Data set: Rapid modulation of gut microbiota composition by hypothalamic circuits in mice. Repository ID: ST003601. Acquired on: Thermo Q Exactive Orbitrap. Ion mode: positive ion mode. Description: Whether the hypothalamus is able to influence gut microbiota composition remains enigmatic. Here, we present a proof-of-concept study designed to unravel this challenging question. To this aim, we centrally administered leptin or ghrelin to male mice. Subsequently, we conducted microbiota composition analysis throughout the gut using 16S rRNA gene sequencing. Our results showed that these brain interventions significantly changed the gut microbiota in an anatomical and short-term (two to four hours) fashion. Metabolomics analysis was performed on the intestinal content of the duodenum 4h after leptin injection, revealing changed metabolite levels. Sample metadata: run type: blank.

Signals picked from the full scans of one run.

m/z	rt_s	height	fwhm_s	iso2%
193.1435	1255	1.1e4	32	-
188.9785	1255	1.1e4	22	-
60.0447	1258	2.2e5	180	-
227.9536	1258	3.6e4	61	-
218.9843	1258	1.7e4	32	-
224.9793	1258	1.6e4	45	-
104.0369	1258	1.6e4	38	-
153.0327	1258	1.5e4	77	-
156.0767	1258	1.4e4	93	-
268.9802	1261	1.2e5	64	-
136.0617	1261	4.9e4	61	-
241.9612	1261	4.8e4	74	-
182.0316	1261	3.7e4	42	-
226.0326	1261	3.0e4	42	-
203.0087	1261	2.7e4	38	-
237.0060	1261	2.3e4	45	-
168.0099	1261	2.1e4	42	-
152.9468	1261	1.9e4	61	-
271.9161	1261	1.7e4	48	-
196.1260	1261	1.7e4	209	-
297.9560	1261	1.5e4	64	-
249.0451	1261	1.4e4	48	-
214.9424	1261	1.4e4	42	-
83.0395	1265	8.8e4	32	-
312.9313	1265	3.4e4	103	-
183.9448	1265	2.3e4	45	-
285.9122	1265	2.0e4	106	-
433.2832	1265	1.9e4	67	-
200.9347	1265	1.5e4	38	-
345.2308	1265	1.3e4	22	-
229.0222	1265	1.1e4	29	-
89.0595	1268	1.6e4	22	-
397.9083	1268	1.5e4	93	-
328.9148	1268	1.2e4	29	-
227.0450	1271	1.7e4	48	-
252.9734	1271	1.6e4	77	-
64.0181	1271	1.5e4	35	-
477.3094	1271	1.5e4	19	-
171.1127	1271	1.3e4	26	-
212.0949	1271	1.2e4	26	-
